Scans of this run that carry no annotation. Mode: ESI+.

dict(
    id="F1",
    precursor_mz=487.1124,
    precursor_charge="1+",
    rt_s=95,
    masses=[251.0678, 219.0417, 237.0522, 233.0573, 177.0312, 252.0712, 161.0362, 110.0716, 303.3297, 201.0312],
    heights=[1.00, 0.31, 0.14, 0.13, 0.07, 0.06, 0.05, 0.04, 0.04, 0.03]
)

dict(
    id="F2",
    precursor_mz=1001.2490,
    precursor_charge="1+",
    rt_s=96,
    masses=[251.0678, 342.9638, 360.9744, 217.2158, 217.2138, 252.0711, 542.9763, 303.3304, 217.2504, 249.0522],
    heights=[1.00, 0.16, 0.14, 0.11, 0.11, 0.08, 0.07, 0.05, 0.05, 0.05]
)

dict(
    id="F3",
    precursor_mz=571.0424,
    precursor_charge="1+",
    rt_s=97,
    masses=[251.0678, 323.0202, 338.9926, 320.9820, 305.0096, 304.9871, 233.0574, 497.0059, 252.0712, 499.0216],
    heights=[1.00, 0.30, 0.22, 0.18, 0.17, 0.12, 0.08, 0.08, 0.06, 0.05]
)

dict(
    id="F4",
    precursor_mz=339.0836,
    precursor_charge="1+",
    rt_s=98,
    masses=[251.0679, 233.0574, 177.0312, 161.0363, 159.0207, 249.0523, 321.1097, 252.0713, 143.0257, 267.0628],
    heights=[1.00, 0.27, 0.27, 0.16, 0.10, 0.09, 0.09, 0.09, 0.04, 0.03]
)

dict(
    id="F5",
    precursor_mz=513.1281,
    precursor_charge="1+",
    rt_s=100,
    masses=[335.0888, 233.0573, 513.1285, 177.0312, 336.0922, 251.0679, 320.9820, 161.0362, 338.9925, 159.0206],
    heights=[1.00, 0.21, 0.12, 0.10, 0.10, 0.10, 0.10, 0.06, 0.05, 0.03]
)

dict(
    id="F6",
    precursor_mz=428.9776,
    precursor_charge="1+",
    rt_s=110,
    masses=[188.1070, 223.0081, 225.0237, 91.0579, 182.9768, 359.0283, 241.0186, 251.0029, 266.9978, 320.9720],
    heights=[1.00, 0.21, 0.20, 0.20, 0.20, 0.18, 0.16, 0.14, 0.14, 0.13]
)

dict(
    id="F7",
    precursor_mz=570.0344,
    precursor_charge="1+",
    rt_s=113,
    masses=[338.9924, 320.9818, 251.0677, 497.0056, 308.9819, 249.0521, 293.9948, 266.9714, 323.0201, 368.9947],
    heights=[1.00, 0.84, 0.68, 0.66, 0.16, 0.14, 0.13, 0.13, 0.11, 0.09]
)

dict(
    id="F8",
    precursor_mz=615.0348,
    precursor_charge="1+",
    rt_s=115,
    masses=[248.9917, 205.0020, 267.0022, 161.0121, 223.0124, 404.9974, 143.0016, 186.9914, 219.0728, 317.0178],
    heights=[1.00, 0.74, 0.48, 0.47, 0.44, 0.31, 0.23, 0.23, 0.18, 0.15]
)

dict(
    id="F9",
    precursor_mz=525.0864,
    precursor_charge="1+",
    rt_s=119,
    masses=[251.0679, 233.0574, 347.0470, 295.0028, 507.0761, 293.0453, 453.0160, 252.0712, 292.0486, 161.0362],
    heights=[1.00, 0.17, 0.12, 0.09, 0.08, 0.07, 0.07, 0.06, 0.06, 0.05]
)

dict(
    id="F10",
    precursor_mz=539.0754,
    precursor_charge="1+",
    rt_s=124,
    masses=[289.0148, 307.0254, 235.0043, 216.9938, 290.0182, 308.0288, 330.0414, 467.0545],
    heights=[1.00, 0.99, 0.29, 0.16, 0.06, 0.06, 0.05, 0.02]
)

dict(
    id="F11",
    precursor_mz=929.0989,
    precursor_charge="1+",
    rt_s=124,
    masses=[251.0680, 303.3311, 303.3284, 720.2546, 233.0575, 307.0255, 125.0199, 110.0716, 773.9783, 720.2718],
    heights=[1.00, 0.25, 0.14, 0.11, 0.09, 0.08, 0.05, 0.05, 0.05, 0.05]
)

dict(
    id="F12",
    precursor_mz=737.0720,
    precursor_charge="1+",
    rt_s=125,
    masses=[251.0678, 233.0574, 252.0712, 177.0312, 161.0363, 509.0241, 331.0056, 527.0346],
    heights=[1.00, 0.12, 0.11, 0.05, 0.04, 0.03, 0.03, 0.03]
)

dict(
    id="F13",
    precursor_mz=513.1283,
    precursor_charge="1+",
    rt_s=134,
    masses=[335.0889, 233.0574, 513.1286, 336.0923, 251.0680, 263.0679, 177.0312, 161.0363, 269.0135, 217.8854],
    heights=[1.00, 0.23, 0.12, 0.10, 0.10, 0.09, 0.08, 0.08, 0.05, 0.04]
)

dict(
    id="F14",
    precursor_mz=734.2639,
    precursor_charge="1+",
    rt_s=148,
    masses=[251.0679, 233.0574, 219.0611, 244.1656, 177.0312, 161.0363, 252.0712, 219.0595, 245.1691, 303.3307],
    heights=[1.00, 0.13, 0.12, 0.08, 0.05, 0.04, 0.04, 0.04, 0.03, 0.03]
)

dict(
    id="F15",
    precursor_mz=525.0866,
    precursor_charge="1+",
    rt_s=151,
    masses=[251.0679, 233.0574, 347.0470, 507.0761, 252.0712, 293.0454, 329.0364, 292.0486, 161.0363, 257.0154],
    heights=[1.00, 0.16, 0.12, 0.07, 0.07, 0.07, 0.06, 0.05, 0.05, 0.05]
)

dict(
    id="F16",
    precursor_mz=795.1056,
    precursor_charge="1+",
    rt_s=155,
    masses=[509.0242, 527.0347, 251.0680, 233.0574, 455.0134, 447.0236, 367.0057, 331.0057, 465.0344, 528.0386],
    heights=[1.00, 0.81, 0.69, 0.53, 0.36, 0.35, 0.34, 0.28, 0.27, 0.24]
)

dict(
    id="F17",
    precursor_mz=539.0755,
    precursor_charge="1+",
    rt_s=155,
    masses=[307.0253, 289.0147, 235.0043, 216.9938, 290.0182, 308.0287, 129.1024, 330.0413, 363.0418, 236.0076],
    heights=[1.00, 0.99, 0.34, 0.18, 0.09, 0.08, 0.08, 0.05, 0.02, 0.02]
)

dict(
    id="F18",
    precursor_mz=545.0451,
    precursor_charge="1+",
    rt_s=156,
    masses=[233.0574, 331.0056, 251.0679, 312.9950, 295.0318, 509.0240, 447.0235, 367.0056, 161.0363, 294.9846],
    heights=[1.00, 0.74, 0.67, 0.58, 0.56, 0.52, 0.50, 0.49, 0.43, 0.34]
)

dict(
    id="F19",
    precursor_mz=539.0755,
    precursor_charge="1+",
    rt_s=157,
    masses=[289.0147, 307.0253, 235.0043, 216.9938, 308.0287, 290.0181, 330.0413, 129.1024],
    heights=[1.00, 0.99, 0.28, 0.14, 0.06, 0.06, 0.05, 0.02]
)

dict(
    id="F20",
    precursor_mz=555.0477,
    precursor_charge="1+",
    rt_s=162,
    masses=[251.0678, 304.9871, 252.0712, 233.0574, 323.0202, 250.9766, 305.0096, 177.0312, 232.9661, 305.9904],
    heights=[1.00, 0.24, 0.12, 0.09, 0.08, 0.07, 0.04, 0.04, 0.04, 0.03]
)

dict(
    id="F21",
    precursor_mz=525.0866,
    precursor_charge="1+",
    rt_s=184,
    masses=[251.0679, 233.0574, 347.0470, 507.0761, 293.0453, 252.0712, 329.0364, 292.0486, 291.0478, 292.0511],
    heights=[1.00, 0.15, 0.11, 0.07, 0.07, 0.07, 0.06, 0.06, 0.05, 0.05]
)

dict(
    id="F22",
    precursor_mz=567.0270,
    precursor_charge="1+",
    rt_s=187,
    masses=[317.0137, 334.9769, 316.9664, 492.9902, 251.0679, 436.9640, 464.9955, 521.0217, 549.0164, 476.9953],
    heights=[1.00, 0.64, 0.43, 0.30, 0.17, 0.15, 0.15, 0.12, 0.10, 0.09]
)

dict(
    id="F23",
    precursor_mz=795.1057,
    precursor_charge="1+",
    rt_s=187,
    masses=[509.0240, 527.0345, 251.0678, 233.0573, 447.0235, 219.0686, 455.0133, 367.0056, 437.0027, 219.0704],
    heights=[1.00, 0.82, 0.67, 0.51, 0.36, 0.36, 0.32, 0.29, 0.28, 0.26]
)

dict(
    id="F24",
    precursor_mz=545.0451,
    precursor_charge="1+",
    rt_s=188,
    masses=[233.0573, 295.0317, 331.0055, 251.0679, 312.9950, 509.0240, 367.0056, 447.0234, 161.0363, 294.9845],
    heights=[1.00, 0.93, 0.74, 0.70, 0.60, 0.55, 0.48, 0.47, 0.43, 0.36]
)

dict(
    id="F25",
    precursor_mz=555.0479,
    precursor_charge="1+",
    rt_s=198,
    masses=[251.0679, 304.9871, 252.0713, 323.0203, 233.0574, 250.9767, 305.0097, 177.0312, 305.9904, 232.9661],
    heights=[1.00, 0.27, 0.11, 0.10, 0.09, 0.08, 0.04, 0.04, 0.03, 0.03]
)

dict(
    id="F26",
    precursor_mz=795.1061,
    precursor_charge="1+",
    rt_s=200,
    masses=[509.0240, 527.0346, 251.0679, 233.0574, 447.0236, 545.0451, 455.0133, 367.0055, 312.9949, 331.0057],
    heights=[1.00, 0.89, 0.46, 0.45, 0.37, 0.31, 0.30, 0.28, 0.21, 0.20]
)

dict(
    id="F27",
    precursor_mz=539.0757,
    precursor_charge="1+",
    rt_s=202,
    masses=[307.0252, 289.0147, 235.0043, 216.9937, 308.0287, 290.0181, 330.0413, 251.0679],
    heights=[1.00, 0.95, 0.34, 0.15, 0.10, 0.09, 0.06, 0.02]
)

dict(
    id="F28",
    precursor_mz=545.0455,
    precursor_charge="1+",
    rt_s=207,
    masses=[295.0318, 233.0574, 331.0056, 251.0680, 312.9951, 509.0242, 161.0363, 367.0057, 447.0237, 294.9846],
    heights=[1.00, 0.79, 0.63, 0.53, 0.52, 0.39, 0.39, 0.37, 0.37, 0.30]
)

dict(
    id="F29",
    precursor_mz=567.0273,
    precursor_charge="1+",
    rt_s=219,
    masses=[317.0137, 334.9769, 316.9664, 492.9901, 216.9808, 251.0679, 464.9954, 436.9640, 388.9875, 521.0215],
    heights=[1.00, 0.42, 0.29, 0.19, 0.12, 0.12, 0.11, 0.10, 0.09, 0.08]
)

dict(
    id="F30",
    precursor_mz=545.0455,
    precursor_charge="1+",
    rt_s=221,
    masses=[295.0318, 233.0574, 331.0056, 251.0679, 312.9950, 509.0241, 447.0236, 367.0056, 161.0363, 223.0107],
    heights=[1.00, 0.67, 0.53, 0.52, 0.46, 0.41, 0.36, 0.32, 0.29, 0.26]
)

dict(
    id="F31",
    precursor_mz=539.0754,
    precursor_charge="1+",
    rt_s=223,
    masses=[289.0148, 307.0253, 235.0043, 216.9938, 308.0287, 290.0182, 330.0413, 217.2262, 217.2239, 217.2323],
    heights=[1.00, 1.00, 0.27, 0.15, 0.06, 0.05, 0.05, 0.03, 0.03, 0.03]
)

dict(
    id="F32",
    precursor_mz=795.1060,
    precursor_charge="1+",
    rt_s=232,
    masses=[527.0346, 217.1892, 509.0242, 251.0679, 233.0574, 217.2248, 217.2260, 303.3302, 217.2235, 331.0056],
    heights=[1.00, 0.85, 0.69, 0.60, 0.57, 0.46, 0.38, 0.33, 0.29, 0.29]
)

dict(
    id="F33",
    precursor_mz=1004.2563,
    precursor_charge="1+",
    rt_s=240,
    masses=[497.0585, 251.0678, 219.0757, 479.0478, 219.0740, 486.1250, 157.0760, 504.1353, 222.1237, 451.0529],
    heights=[1.00, 0.30, 0.27, 0.25, 0.24, 0.21, 0.15, 0.14, 0.12, 0.10]
)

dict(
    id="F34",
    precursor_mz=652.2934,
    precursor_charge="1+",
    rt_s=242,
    masses=[86.0969, 131.1180, 357.1765, 244.0927, 136.0757, 133.0608, 251.1025, 242.1498, 225.1232, 279.0974],
    heights=[1.00, 0.22, 0.21, 0.19, 0.18, 0.18, 0.17, 0.16, 0.08, 0.07]
)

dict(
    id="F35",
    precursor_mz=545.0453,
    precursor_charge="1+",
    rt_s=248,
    masses=[295.0316, 233.0573, 331.0054, 251.0678, 223.0106, 312.9949, 509.0240, 367.0055, 447.0233, 161.0362],
    heights=[1.00, 0.63, 0.41, 0.40, 0.35, 0.32, 0.28, 0.28, 0.27, 0.27]
)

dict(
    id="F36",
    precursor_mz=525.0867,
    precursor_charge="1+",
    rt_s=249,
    masses=[251.0679, 233.0574, 347.0471, 507.0762, 293.0453, 252.0712, 329.0365, 161.0363, 257.0154, 292.0487],
    heights=[1.00, 0.16, 0.11, 0.08, 0.08, 0.06, 0.06, 0.06, 0.06, 0.05]
)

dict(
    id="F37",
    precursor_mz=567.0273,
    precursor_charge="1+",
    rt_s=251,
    masses=[317.0137, 334.9770, 316.9665, 492.9904, 464.9955, 436.9642, 521.0219, 388.9875, 244.9926, 251.0679],
    heights=[1.00, 0.39, 0.26, 0.16, 0.11, 0.08, 0.07, 0.07, 0.07, 0.06]
)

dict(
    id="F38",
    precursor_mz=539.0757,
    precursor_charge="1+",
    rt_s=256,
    masses=[307.0252, 289.0147, 235.0043, 216.9937, 308.0286, 330.0413, 290.0181, 217.2255, 217.2334, 217.2321],
    heights=[1.00, 0.94, 0.27, 0.13, 0.08, 0.05, 0.05, 0.05, 0.03, 0.02]
)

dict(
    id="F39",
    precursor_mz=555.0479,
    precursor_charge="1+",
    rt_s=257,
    masses=[251.0678, 304.9871, 323.0202, 250.9766, 233.0573, 252.0712, 291.0478, 305.0096, 232.9660, 177.0311],
    heights=[1.00, 0.25, 0.11, 0.08, 0.08, 0.07, 0.06, 0.05, 0.03, 0.03]
)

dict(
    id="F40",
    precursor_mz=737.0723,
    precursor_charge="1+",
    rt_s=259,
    masses=[251.0680, 233.0574, 252.0713, 138.0551, 70.0658, 527.0347, 303.3304, 509.0242, 331.0057, 204.0868],
    heights=[1.00, 0.11, 0.06, 0.06, 0.04, 0.04, 0.04, 0.04, 0.03, 0.03]
)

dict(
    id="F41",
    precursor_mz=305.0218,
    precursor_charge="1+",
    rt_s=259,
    masses=[305.0218, 271.0341, 245.1284, 232.9661, 250.9766, 272.0374, 199.0131, 250.9987, 86.0969, 219.0715],
    heights=[1.00, 0.71, 0.17, 0.09, 0.08, 0.05, 0.05, 0.04, 0.03, 0.03]
)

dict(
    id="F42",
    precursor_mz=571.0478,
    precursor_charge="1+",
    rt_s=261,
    masses=[289.0148, 307.0253, 235.0043, 216.9938, 338.9975, 251.0679, 308.0287, 290.0181, 218.2795, 320.9869],
    heights=[1.00, 0.99, 0.37, 0.18, 0.13, 0.11, 0.07, 0.05, 0.05, 0.05]
)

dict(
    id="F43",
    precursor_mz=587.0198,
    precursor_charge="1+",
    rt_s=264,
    masses=[251.0679, 304.9872, 323.0200, 250.9766, 305.0095, 232.9662, 336.9593, 252.0712, 233.0574, 320.9821],
    heights=[1.00, 0.61, 0.22, 0.21, 0.11, 0.09, 0.08, 0.06, 0.06, 0.06]
)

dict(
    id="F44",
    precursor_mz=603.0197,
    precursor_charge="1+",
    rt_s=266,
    masses=[338.9975, 320.9868, 217.0664, 217.0641, 217.0726, 323.0203, 217.0739, 266.9764, 305.0098, 217.0713],
    heights=[1.00, 0.48, 0.14, 0.13, 0.11, 0.10, 0.09, 0.08, 0.07, 0.07]
)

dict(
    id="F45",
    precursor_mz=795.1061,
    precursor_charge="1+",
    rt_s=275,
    masses=[509.0240, 527.0346, 233.0573, 251.0678, 447.0235, 455.0129, 331.0055, 303.3287, 303.3314, 545.0449],
    heights=[1.00, 0.91, 0.58, 0.50, 0.42, 0.41, 0.29, 0.27, 0.26, 0.26]
)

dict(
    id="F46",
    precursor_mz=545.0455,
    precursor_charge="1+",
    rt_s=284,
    masses=[295.0317, 233.0573, 223.0107, 331.0055, 251.0679, 312.9949, 509.0240, 447.0234, 367.0055, 161.0362],
    heights=[1.00, 0.39, 0.29, 0.26, 0.24, 0.24, 0.23, 0.21, 0.16, 0.15]
)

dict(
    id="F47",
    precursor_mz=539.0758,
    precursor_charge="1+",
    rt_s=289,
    masses=[307.0253, 289.0147, 235.0043, 216.9938, 308.0287, 216.9395, 290.0181, 330.0412, 216.9475, 216.9488],
    heights=[1.00, 0.96, 0.27, 0.12, 0.06, 0.06, 0.06, 0.06, 0.04, 0.03]
)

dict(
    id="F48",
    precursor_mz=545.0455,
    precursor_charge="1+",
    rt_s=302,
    masses=[295.0317, 233.0573, 223.0106, 331.0054, 251.0678, 312.9949, 509.0240, 447.0234, 367.0055, 313.0296],
    heights=[1.00, 0.32, 0.31, 0.27, 0.23, 0.20, 0.15, 0.15, 0.15, 0.15]
)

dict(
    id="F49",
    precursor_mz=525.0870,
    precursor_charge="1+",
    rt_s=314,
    masses=[251.0679, 233.0574, 233.0590, 143.1180, 347.0469, 293.0453, 171.1128, 507.0760, 72.0814, 252.0712],
    heights=[1.00, 0.13, 0.13, 0.12, 0.10, 0.08, 0.08, 0.08, 0.07, 0.07]
)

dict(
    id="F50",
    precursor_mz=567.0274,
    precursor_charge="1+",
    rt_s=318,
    masses=[317.0135, 334.9768, 316.9663, 492.9901, 464.9951, 244.9926, 436.9640, 521.0216, 318.0169, 219.0868],
    heights=[1.00, 0.29, 0.20, 0.10, 0.08, 0.08, 0.08, 0.06, 0.05, 0.05]
)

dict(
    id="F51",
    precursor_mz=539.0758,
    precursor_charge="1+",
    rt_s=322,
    masses=[307.0254, 289.0148, 235.0043, 216.9939, 308.0287, 290.0182, 330.0414, 129.1024, 303.3304, 467.0544],
    heights=[1.00, 0.97, 0.28, 0.14, 0.06, 0.05, 0.05, 0.04, 0.04, 0.02]
)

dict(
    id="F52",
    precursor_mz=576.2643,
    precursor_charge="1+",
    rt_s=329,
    masses=[326.9691, 576.2641, 129.1024, 413.2006, 219.1400, 219.1434, 327.9723, 219.1447, 324.9738, 342.1636],
    heights=[1.00, 0.19, 0.15, 0.15, 0.09, 0.06, 0.06, 0.05, 0.05, 0.05]
)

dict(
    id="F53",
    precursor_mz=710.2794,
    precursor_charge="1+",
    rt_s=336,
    masses=[649.3431, 610.2958, 564.2904, 429.2220, 303.3309, 401.2270, 303.3282, 693.3327, 447.2326, 310.1735],
    heights=[1.00, 0.92, 0.75, 0.74, 0.71, 0.60, 0.23, 0.22, 0.20, 0.16]
)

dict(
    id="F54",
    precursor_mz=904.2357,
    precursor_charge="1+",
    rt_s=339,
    masses=[904.2357, 219.0759, 801.2266, 219.0742, 755.2211, 303.3306, 473.1424, 802.2297, 696.1840, 783.2153],
    heights=[1.00, 0.50, 0.36, 0.21, 0.17, 0.16, 0.12, 0.10, 0.09, 0.08]
)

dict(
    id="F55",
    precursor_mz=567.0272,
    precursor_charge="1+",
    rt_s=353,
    masses=[317.0136, 334.9769, 316.9664, 492.9903, 244.9926, 436.9639, 464.9955, 218.9435, 388.9875, 318.0170],
    heights=[1.00, 0.24, 0.17, 0.09, 0.07, 0.06, 0.06, 0.05, 0.05, 0.05]
)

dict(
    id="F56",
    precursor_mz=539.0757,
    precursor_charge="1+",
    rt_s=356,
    masses=[307.0253, 289.0147, 235.0043, 216.9939, 216.9862, 308.0287, 290.0181, 216.9955, 110.0716, 330.0414],
    heights=[1.00, 0.97, 0.28, 0.13, 0.12, 0.08, 0.07, 0.05, 0.04, 0.04]
)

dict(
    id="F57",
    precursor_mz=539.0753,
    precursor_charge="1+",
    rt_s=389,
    masses=[307.0252, 289.0147, 235.0043, 216.9938, 330.0413, 290.0181, 308.0286, 129.1024, 70.0658, 86.0970],
    heights=[1.00, 0.94, 0.26, 0.12, 0.08, 0.06, 0.05, 0.04, 0.03, 0.03]
)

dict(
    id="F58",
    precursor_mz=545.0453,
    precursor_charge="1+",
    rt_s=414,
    masses=[295.0317, 223.0106, 233.0573, 313.0296, 251.0678, 312.9950, 331.0055, 509.0239, 161.0362, 447.0233],
    heights=[1.00, 0.33, 0.17, 0.13, 0.13, 0.11, 0.11, 0.10, 0.10, 0.09]
)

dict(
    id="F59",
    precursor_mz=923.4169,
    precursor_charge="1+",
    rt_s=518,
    masses=[482.1710, 438.1811, 444.2239, 240.1342, 129.1024, 296.0917, 219.0737, 482.1792, 445.2273, 278.0811],
    heights=[1.00, 0.55, 0.42, 0.33, 0.28, 0.24, 0.20, 0.13, 0.10, 0.09]
)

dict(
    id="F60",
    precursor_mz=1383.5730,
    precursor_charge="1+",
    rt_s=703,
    masses=[703.2806, 704.2841, 606.2280, 292.1266, 478.2060],
    heights=[1.00, 0.24, 0.12, 0.03, 0.02]
)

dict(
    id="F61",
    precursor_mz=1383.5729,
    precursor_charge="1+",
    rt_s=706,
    masses=[703.2803, 704.2838, 606.2278, 292.1265, 705.2871, 607.2311, 478.2058],
    heights=[1.00, 0.34, 0.13, 0.04, 0.04, 0.03, 0.03]
)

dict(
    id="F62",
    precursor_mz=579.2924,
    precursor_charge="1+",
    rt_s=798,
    masses=[393.2130, 579.2924, 551.4026, 253.1658, 394.2165, 270.1924, 347.2076, 552.4059, 375.2025, 70.0658],
    heights=[1.00, 0.77, 0.28, 0.17, 0.12, 0.10, 0.07, 0.07, 0.06, 0.05]
)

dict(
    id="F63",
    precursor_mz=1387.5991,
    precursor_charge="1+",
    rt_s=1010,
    masses=[364.1247, 560.2459, 532.2510, 973.3863, 810.3232, 169.1335, 707.3140, 336.1298, 461.1774, 1086.4705],
    heights=[1.00, 0.54, 0.46, 0.34, 0.28, 0.24, 0.22, 0.20, 0.20, 0.20]
)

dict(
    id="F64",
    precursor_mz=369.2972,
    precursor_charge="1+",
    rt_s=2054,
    masses=[369.2975, 116.0529, 217.1351, 91.0579, 134.0633, 217.1433, 285.0096, 93.0372, 217.1420, 217.1445],
    heights=[1.00, 0.39, 0.09, 0.08, 0.08, 0.05, 0.04, 0.04, 0.04, 0.04]
)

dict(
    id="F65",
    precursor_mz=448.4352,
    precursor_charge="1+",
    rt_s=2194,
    masses=[74.0970, 303.3290, 91.0578, 80.9484, 361.0250, 303.3317, 167.0555, 73.0474, 87.0446, 82.9454],
    heights=[1.00, 0.23, 0.13, 0.10, 0.07, 0.06, 0.04, 0.03, 0.03, 0.03]
)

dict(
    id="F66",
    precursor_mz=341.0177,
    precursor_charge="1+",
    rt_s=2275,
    masses=[91.0579, 73.0474, 324.9865, 218.1770, 299.0617, 218.1748, 218.1818, 218.1831, 92.0574, 341.0173],
    heights=[1.00, 0.22, 0.08, 0.06, 0.05, 0.05, 0.04, 0.04, 0.04, 0.04]
)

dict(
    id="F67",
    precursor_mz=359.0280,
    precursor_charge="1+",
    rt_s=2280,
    masses=[91.0578, 303.3298, 93.0546, 287.0063, 92.0574, 288.0060, 73.0474, 92.0612, 289.0032, 288.0097],
    heights=[1.00, 0.37, 0.23, 0.21, 0.21, 0.17, 0.13, 0.12, 0.08, 0.07]
)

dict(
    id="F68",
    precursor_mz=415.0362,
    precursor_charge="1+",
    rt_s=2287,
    masses=[91.0578, 344.9762, 73.0474, 303.3310, 345.9757, 415.0366, 303.3282, 326.9656, 283.3252, 90.9254],
    heights=[1.00, 0.82, 0.16, 0.15, 0.15, 0.11, 0.07, 0.05, 0.03, 0.03]
)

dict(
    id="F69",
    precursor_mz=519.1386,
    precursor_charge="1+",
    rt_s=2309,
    masses=[299.0616, 167.0555, 91.0579, 344.9762, 303.3307, 281.0511, 300.0612, 359.0283, 225.0430, 149.0450],
    heights=[1.00, 0.58, 0.35, 0.28, 0.18, 0.16, 0.14, 0.11, 0.10, 0.09]
)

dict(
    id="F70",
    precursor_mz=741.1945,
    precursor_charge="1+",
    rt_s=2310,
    masses=[299.0616, 91.0579, 167.0555, 359.0283, 239.0950, 218.9261, 218.9238, 344.9764, 73.0474, 218.9307],
    heights=[1.00, 0.75, 0.61, 0.41, 0.23, 0.22, 0.22, 0.20, 0.17, 0.17]
)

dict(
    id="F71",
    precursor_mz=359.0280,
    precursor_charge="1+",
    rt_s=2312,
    masses=[91.0579, 93.0547, 288.0060, 303.3307, 92.0574, 287.0064, 73.0474, 92.0612, 289.0033, 288.0097],
    heights=[1.00, 0.34, 0.33, 0.30, 0.23, 0.22, 0.20, 0.13, 0.11, 0.07]
)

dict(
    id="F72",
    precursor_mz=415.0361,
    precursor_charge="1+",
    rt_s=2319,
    masses=[91.0579, 344.9764, 73.0474, 303.3292, 415.0365, 345.9759, 326.9655, 367.9921, 345.9795, 399.0052],
    heights=[1.00, 0.71, 0.20, 0.19, 0.14, 0.11, 0.05, 0.03, 0.03, 0.03]
)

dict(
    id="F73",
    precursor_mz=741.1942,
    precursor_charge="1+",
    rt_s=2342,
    masses=[299.0616, 91.0578, 167.0554, 359.0282, 218.9124, 239.0949, 73.0474, 225.0429, 218.9172, 344.9763],
    heights=[1.00, 0.82, 0.57, 0.36, 0.29, 0.29, 0.22, 0.19, 0.19, 0.17]
)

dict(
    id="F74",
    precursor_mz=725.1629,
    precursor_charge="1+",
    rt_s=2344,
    masses=[299.0615, 167.0554, 91.0578, 219.0596, 359.0281, 239.0948, 73.0474, 344.9761, 225.0428, 281.0510],
    heights=[1.00, 0.61, 0.47, 0.40, 0.40, 0.24, 0.15, 0.15, 0.13, 0.12]
)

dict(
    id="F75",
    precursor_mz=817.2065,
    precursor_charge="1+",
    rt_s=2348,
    masses=[91.0578, 219.0575, 299.0614, 239.0948, 167.0554, 285.0095, 73.0474, 359.0283, 355.0694, 303.3292],
    heights=[1.00, 0.72, 0.46, 0.42, 0.36, 0.35, 0.27, 0.22, 0.20, 0.19]
)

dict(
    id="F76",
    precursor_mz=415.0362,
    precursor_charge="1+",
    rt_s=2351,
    masses=[91.0578, 344.9762, 219.0652, 73.0474, 345.9758, 219.0636, 303.3304, 415.0365, 326.9655, 114.0736],
    heights=[1.00, 0.63, 0.25, 0.22, 0.13, 0.13, 0.08, 0.07, 0.03, 0.02]
)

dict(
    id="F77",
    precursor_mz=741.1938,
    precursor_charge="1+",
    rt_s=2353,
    masses=[219.0596, 91.0578, 299.0614, 167.0554, 300.0609, 359.0282, 225.0429, 73.0474, 239.0947, 360.0274],
    heights=[1.00, 0.95, 0.80, 0.76, 0.28, 0.28, 0.23, 0.21, 0.20, 0.20]
)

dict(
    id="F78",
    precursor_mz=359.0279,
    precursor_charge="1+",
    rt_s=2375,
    masses=[91.0578, 93.0547, 303.3291, 92.0574, 288.0060, 73.0474, 287.0064, 286.0092, 92.0612, 114.0737],
    heights=[1.00, 0.29, 0.26, 0.18, 0.18, 0.14, 0.13, 0.08, 0.08, 0.05]
)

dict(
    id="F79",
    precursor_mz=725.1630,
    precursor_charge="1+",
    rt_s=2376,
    masses=[299.0616, 91.0578, 167.0554, 359.0281, 219.0588, 239.0949, 344.9762, 225.0428, 285.0096, 149.0449],
    heights=[1.00, 0.67, 0.60, 0.38, 0.28, 0.22, 0.20, 0.15, 0.15, 0.13]
)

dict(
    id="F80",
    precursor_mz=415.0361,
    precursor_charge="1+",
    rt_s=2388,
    masses=[91.0578, 344.9763, 219.0671, 219.0653, 73.0474, 345.9758, 303.3293, 415.0364, 219.0641, 93.0371],
    heights=[1.00, 0.75, 0.19, 0.19, 0.17, 0.12, 0.09, 0.07, 0.07, 0.04]
)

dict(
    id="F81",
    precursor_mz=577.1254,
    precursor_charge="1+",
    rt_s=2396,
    masses=[91.0578, 285.0095, 299.0616, 239.0948, 355.0696, 219.0701, 167.0554, 73.0474, 219.0719, 418.9948],
    heights=[1.00, 0.62, 0.59, 0.58, 0.53, 0.45, 0.43, 0.39, 0.34, 0.22]
)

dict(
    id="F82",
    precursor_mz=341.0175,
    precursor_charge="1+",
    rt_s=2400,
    masses=[91.0578, 73.0474, 299.0616, 324.9864, 218.7598, 285.0095, 92.0574, 218.7906, 300.0610, 218.7894],
    heights=[1.00, 0.23, 0.13, 0.07, 0.06, 0.05, 0.04, 0.03, 0.03, 0.02]
)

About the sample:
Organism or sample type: Vipera
Mass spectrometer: Q Exactive HF
Study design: Top-down proteomics of venoms from twelve Turkish viper species. Each venom was analysed native and after reduction with TCEP to characterise venom proteoforms including disulfide-bonded ones.
Preparation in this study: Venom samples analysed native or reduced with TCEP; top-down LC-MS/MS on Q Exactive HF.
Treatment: reduced with TCEP
Material: venom
Project: Top-down venomics of 12 turkish viper species
Tags: Venom, Top-down proteomics, Top-down venomics
MassIVE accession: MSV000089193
